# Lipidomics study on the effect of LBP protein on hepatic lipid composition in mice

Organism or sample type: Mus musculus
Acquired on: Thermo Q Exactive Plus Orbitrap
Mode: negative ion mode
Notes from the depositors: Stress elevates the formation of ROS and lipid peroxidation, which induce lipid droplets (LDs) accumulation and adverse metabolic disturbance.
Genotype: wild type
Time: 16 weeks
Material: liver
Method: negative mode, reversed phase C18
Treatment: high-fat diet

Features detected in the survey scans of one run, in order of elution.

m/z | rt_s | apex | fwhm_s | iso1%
228.158 | 511 | 6.9e4 | 25 | -
527.355 | 511 | 5.6e4 | 21 | -
443.862 | 511 | 5.0e4 | 13 | -
472.333 | 511 | 4.8e4 | 11 | 79
841.516 | 513 | 3.8e5 | 5 | -
909.503 | 513 | 1.8e5 | 5 | -
226.964 | 513 | 1.5e5 | 214 | -
745.477 | 513 | 1.2e5 | 11 | -
785.512 | 513 | 7.2e4 | 5 | -
576.859 | 513 | 5.9e4 | 22 | -
876.496 | 513 | 5.7e4 | 26 | -
313.200 | 513 | 5.7e4 | 33 | -
572.849 | 513 | 5.6e4 | 8 | -
503.878 | 513 | 5.4e4 | 11 | -
219.843 | 513 | 4.7e4 | 21 | -
838.555 | 514 | 3.9e5 | 8 | 68
452.919 | 514 | 3.1e5 | 25 | -
804.475 | 514 | 2.4e5 | 8 | -
699.474 | 514 | 1.9e5 | 31 | -
906.542 | 514 | 1.3e5 | 6 | -
588.894 | 514 | 1.1e5 | 22 | -
384.872 | 514 | 7.1e4 | 24 | -
492.359 | 514 | 5.6e4 | 14 | -
718.849 | 514 | 4.4e4 | 8 | -
790.511 | 515 | 2.0e5 | 6 | -
858.498 | 515 | 1.8e5 | 6 | -
306.917 | 515 | 1.2e5 | 22 | -
942.467 | 515 | 9.8e4 | 6 | -
439.885 | 515 | 6.6e4 | 22 | -
1004.502 | 517 | 3.7e5 | 7 | 57
1072.487 | 517 | 2.1e5 | 6 | 50
1066.472 | 517 | 1.5e5 | 6 | -
930.496 | 517 | 1.4e5 | 7 | 69
946.470 | 517 | 1.2e5 | 6 | -
1014.458 | 517 | 1.1e5 | 7 | -
747.491 | 517 | 1.1e5 | 7 | -
200.135 | 517 | 1.0e5 | 6 | -
1082.449 | 517 | 9.9e4 | 8 | -
852.504 | 517 | 9.7e4 | 7 | -
650.864 | 517 | 6.7e4 | 21 | -
336.939 | 517 | 6.1e4 | 11 | -
400.906 | 517 | 5.7e4 | 21 | -
297.168 | 517 | 5.0e4 | 22 | -
200.140 | 517 | 4.9e4 | 6 | -
214.143 | 517 | 4.7e4 | 8 | -
796.508 | 518 | 2.7e5 | 8 | 46
847.529 | 518 | 2.3e5 | 4 | -
658.396 | 518 | 8.2e4 | 6 | -
1055.523 | 519 | 3.7e5 | 11 | -
1064.472 | 519 | 3.0e5 | 14 | -
261.132 | 519 | 2.9e5 | 121 | -
1116.488 | 519 | 2.3e5 | 11 | -
976.501 | 519 | 1.8e5 | 11 | -
910.508 | 519 | 1.7e5 | 6 | -
934.521 | 521 | 3.1e5 | 14 | -
964.534 | 521 | 2.1e5 | 10 | -
970.502 | 521 | 1.7e5 | 11 | -
212.896 | 522 | 3.6e5 | 7 | -
341.231 | 522 | 1.8e5 | 67 | -
709.477 | 522 | 1.5e5 | 7 | -
241.106 | 522 | 1.5e5 | 21 | -
229.106 | 522 | 1.3e5 | 13 | -
343.246 | 522 | 1.1e5 | 36 | -
932.462 | 524 | 2.0e5 | 10 | -
233.101 | 524 | 1.3e5 | 60 | -
215.090 | 524 | 1.3e5 | 22 | -
227.127 | 524 | 1.2e5 | 68 | -
325.200 | 524 | 1.2e5 | 47 | -
257.137 | 524 | 1.1e5 | 29 | -
229.636 | 524 | 1.1e5 | 8 | -
457.314 | 524 | 1.1e5 | 70 | -
219.085 | 524 | 8.9e4 | 33 | -
443.299 | 524 | 8.6e4 | 77 | -
859.528 | 525 | 4.1e5 | 7 | -
1048.501 | 525 | 3.9e5 | 11 | 42
988.536 | 525 | 3.7e5 | 7 | -
935.525 | 525 | 1.9e5 | 13 | 72
361.161 | 525 | 1.3e5 | 15 | -
307.189 | 525 | 1.1e5 | 24 | -
236.103 | 525 | 1.1e5 | 22 | -
255.158 | 525 | 1.0e5 | 21 | -
285.907 | 525 | 9.6e4 | 19 | -
270.214 | 525 | 8.4e4 | 20 | -
908.514 | 526 | 4.3e5 | 11 | -
814.556 | 526 | 3.0e5 | 8 | -
1683.130 | 526 | 2.8e5 | 6 | -
221.023 | 526 | 2.0e5 | 22 | -
471.329 | 526 | 1.8e5 | 57 | -
230.019 | 526 | 1.8e5 | 136 | -
339.251 | 526 | 8.6e4 | 32 | -
1148.519 | 528 | 1.9e5 | 4 | -
1002.507 | 528 | 1.6e5 | 11 | -
293.174 | 529 | 4.4e5 | 24 | 22
866.542 | 529 | 4.2e5 | 7 | 78
788.518 | 529 | 4.2e5 | 7 | -
1080.532 | 529 | 3.0e5 | 7 | 73
1006.528 | 529 | 2.5e5 | 6 | -
219.143 | 529 | 2.2e5 | 6 | -
211.132 | 529 | 9.2e4 | 93 | -
230.047 | 529 | 8.3e4 | 6 | -
335.889 | 529 | 7.7e4 | 8 | -
241.024 | 529 | 7.0e4 | 11 | -
951.522 | 531 | 4.0e5 | 7 | 39
750.526 | 531 | 3.8e5 | 6 | 60
687.539 | 531 | 3.6e5 | 6 | -
877.521 | 531 | 3.4e5 | 8 | -
377.270 | 531 | 3.4e5 | 11 | 22
226.799 | 531 | 3.1e5 | 24 | -
699.473 | 531 | 2.9e5 | 11 | 48
893.489 | 531 | 2.6e5 | 8 | -
945.506 | 531 | 2.2e5 | 7 | 41
799.522 | 531 | 2.2e5 | 7 | -
805.519 | 531 | 2.0e5 | 7 | -
961.478 | 531 | 1.7e5 | 7 | -
459.324 | 531 | 1.6e5 | 39 | -
1019.509 | 531 | 1.6e5 | 7 | -
557.454 | 531 | 1.5e5 | 11 | -
810.523 | 531 | 1.4e5 | 8 | -
831.524 | 531 | 9.9e4 | 6 | -
899.509 | 531 | 7.8e4 | 6 | -
873.505 | 531 | 7.4e4 | 7 | -
267.195 | 531 | 6.6e4 | 8 | -
745.479 | 532 | 3.6e5 | 7 | 44
479.348 | 532 | 3.1e5 | 6 | -
387.112 | 532 | 2.0e5 | 11 | -
829.469 | 532 | 2.0e5 | 6 | -
503.368 | 532 | 1.8e5 | 6 | -
341.106 | 532 | 1.4e5 | 10 | -
242.174 | 532 | 1.0e5 | 13 | -
298.245 | 532 | 9.9e4 | 11 | -
272.229 | 532 | 9.5e4 | 10 | -
529.367 | 532 | 9.0e4 | 6 | -
329.231 | 532 | 8.9e4 | 10 | -
782.492 | 532 | 6.8e4 | 10 | -
492.359 | 532 | 6.6e4 | 11 | -
242.941 | 533 | 3.6e5 | 14 | -
394.888 | 533 | 3.6e5 | 11 | -
934.449 | 533 | 3.1e5 | 5 | 50
986.465 | 533 | 3.0e5 | 8 | 62
208.631 | 533 | 1.9e5 | 8 | -
326.901 | 533 | 1.9e5 | 11 | -
215.020 | 533 | 1.6e5 | 11 | -
226.964 | 533 | 1.4e5 | 10 | -
559.469 | 533 | 1.4e5 | 21 | -
299.917 | 533 | 1.2e5 | 10 | -
208.063 | 533 | 1.1e5 | 8 | -
304.912 | 533 | 1.0e5 | 10 | -
215.986 | 533 | 9.8e4 | 11 | -
254.937 | 533 | 9.4e4 | 7 | -
208.637 | 533 | 9.0e4 | 7 | -
243.060 | 533 | 7.6e4 | 10 | -
435.891 | 533 | 7.0e4 | 6 | -
288.934 | 533 | 6.7e4 | 7 | -
316.945 | 535 | 4.1e5 | 8 | -
918.477 | 535 | 4.0e5 | 8 | 55
248.959 | 535 | 3.7e5 | 11 | -
378.916 | 535 | 3.3e5 | 8 | -
310.929 | 535 | 3.0e5 | 7 | -
1060.466 | 535 | 2.8e5 | 5 | 66
349.872 | 535 | 2.7e5 | 14 | -
892.484 | 535 | 2.2e5 | 7 | -
384.933 | 535 | 2.2e5 | 8 | -
446.903 | 535 | 2.1e5 | 7 | -
1054.451 | 535 | 2.0e5 | 7 | 56
1002.436 | 535 | 1.8e5 | 5 | -
685.478 | 535 | 1.6e5 | 5 | -
872.480 | 535 | 1.6e5 | 5 | -
280.936 | 535 | 1.6e5 | 10 | -
1122.437 | 535 | 1.5e5 | 7 | -
954.474 | 535 | 1.5e5 | 5 | 69
976.455 | 535 | 1.5e5 | 6 | -
932.493 | 535 | 1.5e5 | 5 | -
971.497 | 535 | 1.4e5 | 5 | -
452.920 | 535 | 1.4e5 | 7 | -
723.493 | 535 | 1.3e5 | 5 | 72
367.904 | 535 | 1.3e5 | 11 | -
979.447 | 535 | 1.3e5 | 5 | 68
894.488 | 535 | 1.3e5 | 8 | 70
914.464 | 535 | 1.3e5 | 5 | -
208.882 | 535 | 1.2e5 | 7 | -
362.938 | 535 | 1.2e5 | 10 | -
514.890 | 535 | 1.2e5 | 5 | -
462.876 | 535 | 1.1e5 | 7 | -
377.083 | 535 | 1.1e5 | 5 | -
320.884 | 535 | 1.1e5 | 10 | -
229.872 | 535 | 1.0e5 | 10 | -
257.174 | 535 | 1.0e5 | 11 | -
254.915 | 535 | 9.8e4 | 5 | -
294.951 | 535 | 9.4e4 | 5 | -
549.164 | 535 | 8.5e4 | 6 | -
402.882 | 535 | 6.7e4 | 7 | -
204.028 | 535 | 6.5e4 | 8 | -
491.356 | 536 | 2.2e5 | 53 | -
204.955 | 536 | 1.2e5 | 10 | -
215.017 | 536 | 1.1e5 | 10 | -
287.221 | 536 | 1.0e5 | 13 | -
456.858 | 536 | 9.2e4 | 8 | -
982.452 | 536 | 8.3e4 | 5 | -
248.898 | 536 | 7.6e4 | 8 | -
383.350 | 536 | 6.2e4 | 5 | -
206.896 | 542 | 3.1e5 | 7 | -
816.526 | 543 | 3.6e5 | 11 | -
295.226 | 543 | 3.2e5 | 21 | -
241.143 | 543 | 2.3e5 | 7 | -
216.005 | 545 | 2.7e5 | 29 | -
962.530 | 547 | 4.0e5 | 5 | -
1570.081 | 547 | 3.6e5 | 13 | -
255.231 | 547 | 3.1e5 | 83 | -
213.143 | 549 | 4.3e5 | 5 | -
213.394 | 549 | 2.4e5 | 5 | -
213.148 | 549 | 1.8e5 | 11 | -
202.882 | 551 | 1.6e5 | 8 | -
202.631 | 553 | 3.0e5 | 8 | -
1584.109 | 553 | 2.1e5 | 13 | -
202.887 | 553 | 1.3e5 | 8 | -
200.895 | 554 | 4.2e5 | 6 | -
229.142 | 554 | 1.7e5 | 17 | -
560.473 | 554 | 1.3e5 | 11 | -
344.133 | 554 | 1.1e5 | 15 | -
854.518 | 555 | 3.5e5 | 7 | 48
837.542 | 555 | 3.1e5 | 10 | -
884.461 | 555 | 2.5e5 | 7 | -
916.534 | 555 | 2.2e5 | 8 | -
948.486 | 557 | 3.7e5 | 8 | 70
819.545 | 557 | 2.9e5 | 10 | 74
814.533 | 557 | 2.7e5 | 8 | -
860.514 | 557 | 2.2e5 | 10 | -
377.270 | 557 | 2.1e5 | 6 | -
1000.500 | 557 | 1.9e5 | 10 | -
1006.518 | 558 | 3.5e5 | 10 | 54
1586.123 | 558 | 3.3e5 | 8 | 126
316.255 | 558 | 1.0e5 | 54 | -
207.143 | 560 | 2.8e5 | 7 | -
958.529 | 560 | 2.2e5 | 7 | -
818.542 | 561 | 3.6e5 | 5 | -
1496.059 | 561 | 3.5e5 | 7 | 76
734.531 | 561 | 2.5e5 | 5 | -
1590.062 | 561 | 2.4e5 | 14 | 101
752.519 | 561 | 1.2e5 | 5 | -
214.950 | 561 | 8.1e4 | 48 | -
1499.994 | 562 | 4.0e5 | 6 | -
936.448 | 562 | 3.9e5 | 7 | -
796.462 | 562 | 3.1e5 | 7 | 58
836.471 | 562 | 2.7e5 | 6 | -
925.437 | 562 | 2.5e5 | 6 | 55
864.448 | 562 | 1.6e5 | 6 | -
852.482 | 562 | 1.5e5 | 10 | -
227.127 | 562 | 1.2e5 | 50 | -
217.106 | 562 | 9.1e4 | 39 | -
952.420 | 564 | 2.4e5 | 6 | -
836.576 | 564 | 2.1e5 | 8 | -
500.364 | 564 | 1.9e5 | 91 | -
457.314 | 564 | 1.6e5 | 21 | -
394.888 | 564 | 1.0e5 | 7 | -
1504.026 | 565 | 4.1e5 | 5 | -
776.516 | 565 | 2.9e5 | 5 | -
1527.013 | 565 | 1.6e5 | 5 | -
242.174 | 565 | 1.3e5 | 43 | -
247.808 | 565 | 1.2e5 | 7 | -
325.200 | 565 | 1.2e5 | 27 | -
390.868 | 565 | 1.1e5 | 22 | -
298.245 | 565 | 1.0e5 | 52 | -
962.465 | 566 | 4.4e5 | 7 | 48
879.509 | 566 | 1.6e5 | 16 | -
561.485 | 566 | 1.6e5 | 7 | -
946.487 | 566 | 1.4e5 | 7 | -
486.349 | 566 | 6.9e4 | 14 | -
224.801 | 568 | 3.7e5 | 29 | -
849.492 | 568 | 3.7e5 | 5 | -
862.484 | 568 | 3.4e5 | 5 | -
848.480 | 568 | 2.9e5 | 7 | -
978.435 | 568 | 2.7e5 | 5 | -
362.873 | 568 | 2.1e5 | 25 | -
226.799 | 568 | 2.0e5 | 27 | -
1036.467 | 568 | 1.6e5 | 5 | -
951.451 | 568 | 1.6e5 | 5 | -
848.537 | 568 | 1.3e5 | 11 | -
211.132 | 568 | 1.2e5 | 22 | -
229.106 | 568 | 1.1e5 | 40 | -
241.024 | 568 | 7.2e4 | 47 | -
557.454 | 569 | 4.2e5 | 23 | -
1023.535 | 569 | 3.5e5 | 6 | -
988.545 | 569 | 3.1e5 | 7 | 54
221.890 | 569 | 2.7e5 | 7 | -
761.577 | 569 | 2.5e5 | 7 | -
841.518 | 569 | 1.7e5 | 8 | -
982.529 | 569 | 9.6e4 | 7 | -
241.143 | 569 | 9.3e4 | 48 | -
239.090 | 569 | 9.1e4 | 22 | -
243.194 | 569 | 7.1e4 | 43 | -
1548.088 | 571 | 3.5e5 | 6 | 78
213.143 | 571 | 1.5e5 | 6 | -
213.148 | 571 | 1.0e5 | 12 | -
1617.078 | 571 | 9.9e4 | 7 | -
241.179 | 571 | 8.2e4 | 18 | -
228.159 | 571 | 7.4e4 | 44 | -
1613.143 | 572 | 3.9e5 | 4 | -
974.501 | 572 | 2.8e5 | 5 | 49
207.393 | 572 | 2.4e5 | 5 | -
768.550 | 572 | 2.3e5 | 5 | -
207.149 | 572 | 1.9e5 | 5 | -
307.034 | 572 | 1.4e5 | 19 | -
207.399 | 572 | 1.1e5 | 5 | -
846.562 | 572 | 1.0e5 | 8 | -
271.117 | 572 | 1.0e5 | 37 | -
339.252 | 572 | 9.7e4 | 26 | -
307.189 | 572 | 8.4e4 | 15 | -
209.080 | 572 | 5.6e4 | 21 | -
204.938 | 572 | 5.4e4 | 40 | -
810.562 | 573 | 4.0e5 | 8 | 37
958.530 | 573 | 3.9e5 | 5 | 54
1498.076 | 573 | 3.6e5 | 6 | 72
1026.516 | 573 | 2.5e5 | 5 | 52
1100.519 | 573 | 1.2e5 | 13 | -
232.930 | 573 | 1.1e5 | 19 | -
236.103 | 573 | 9.5e4 | 25 | -
270.214 | 573 | 9.4e4 | 12 | -
913.536 | 573 | 7.9e4 | 6 | -
272.229 | 573 | 7.7e4 | 39 | -
255.122 | 573 | 6.1e4 | 33 | -
918.465 | 575 | 3.2e5 | 8 | 69
1032.532 | 575 | 2.7e5 | 10 | 81
860.434 | 575 | 2.6e5 | 6 | -
844.462 | 575 | 2.5e5 | 7 | 54
912.448 | 575 | 2.2e5 | 4 | -
1094.503 | 575 | 1.1e5 | 6 | -
253.179 | 575 | 4.8e4 | 8 | -
946.574 | 576 | 2.1e5 | 7 | 61
379.266 | 576 | 1.6e5 | 61 | -
830.489 | 576 | 8.7e4 | 17 | -
289.127 | 576 | 6.3e4 | 33 | -
1452.849 | 578 | 3.8e5 | 7 | 80
844.506 | 578 | 2.8e5 | 6 | 55
203.091 | 578 | 5.6e4 | 33 | -
990.561 | 579 | 3.0e5 | 8 | 61
1494.823 | 579 | 2.4e5 | 6 | 79
976.546 | 579 | 2.2e5 | 6 | -
341.106 | 579 | 8.1e4 | 33 | -
214.992 | 579 | 7.2e4 | 15 | -
535.469 | 579 | 5.6e4 | 12 | -
203.008 | 579 | 5.3e4 | 15 | -
870.476 | 580 | 3.7e5 | 7 | 57
938.465 | 580 | 3.5e5 | 7 | 41
886.449 | 580 | 3.0e5 | 7 | 50
561.485 | 580 | 2.8e5 | 51 | 47
600.518 | 580 | 2.3e5 | 7 | -
825.494 | 580 | 1.9e5 | 6 | -
954.436 | 580 | 1.9e5 | 7 | 63
824.479 | 580 | 1.9e5 | 7 | -
682.423 | 580 | 1.8e5 | 7 | -
866.587 | 580 | 1.7e5 | 6 | -
1006.452 | 580 | 1.7e5 | 8 | -
838.488 | 580 | 1.6e5 | 6 | -
854.504 | 580 | 1.2e5 | 7 | -
922.487 | 580 | 1.1e5 | 6 | -
934.449 | 580 | 9.0e4 | 11 | -
590.489 | 580 | 7.1e4 | 7 | -
208.063 | 580 | 6.9e4 | 15 | -
860.525 | 580 | 4.7e4 | 8 | -
798.478 | 582 | 3.4e5 | 6 | 51
1012.468 | 582 | 2.6e5 | 7 | 57
866.463 | 582 | 1.6e5 | 8 | 67
860.469 | 582 | 1.4e5 | 6 | -
1022.423 | 582 | 1.1e5 | 6 | 75
1080.456 | 582 | 1.1e5 | 6 | -
1074.438 | 582 | 9.8e4 | 6 | -
204.955 | 582 | 9.7e4 | 33 | -
857.510 | 582 | 6.4e4 | 12 | -
559.469 | 583 | 3.2e5 | 35 | 32
558.462 | 583 | 3.0e5 | 7 | -
858.520 | 583 | 2.6e5 | 11 | -
333.133 | 583 | 1.4e5 | 17 | -
926.509 | 583 | 1.3e5 | 10 | 47
585.482 | 583 | 1.2e5 | 6 | -
455.099 | 583 | 7.3e4 | 12 | -
960.455 | 583 | 6.5e4 | 7 | -
240.869 | 583 | 5.2e4 | 10 | -
269.138 | 583 | 5.1e4 | 10 | -
225.895 | 583 | 4.8e4 | 15 | -
904.520 | 583 | 4.6e4 | 8 | -
831.493 | 583 | 4.6e4 | 11 | -
242.942 | 584 | 3.7e5 | 15 | -
384.933 | 584 | 3.3e5 | 10 | -
446.903 | 584 | 2.2e5 | 10 | -
514.890 | 584 | 1.6e5 | 8 | -
367.904 | 584 | 1.4e5 | 15 | -
462.875 | 584 | 1.3e5 | 12 | -
211.881 | 584 | 1.3e5 | 12 | -
214.998 | 584 | 1.2e5 | 12 | -
530.862 | 584 | 1.2e5 | 10 | -
362.938 | 584 | 1.2e5 | 10 | -
254.915 | 584 | 1.2e5 | 8 | -
745.479 | 584 | 1.1e5 | 14 | -
294.951 | 584 | 8.7e4 | 12 | -
322.902 | 584 | 8.6e4 | 7 | -
588.895 | 584 | 8.3e4 | 7 | -
306.917 | 584 | 8.3e4 | 7 | -
436.875 | 584 | 7.9e4 | 6 | -
388.871 | 584 | 7.5e4 | 10 | -
368.887 | 584 | 7.3e4 | 8 | -
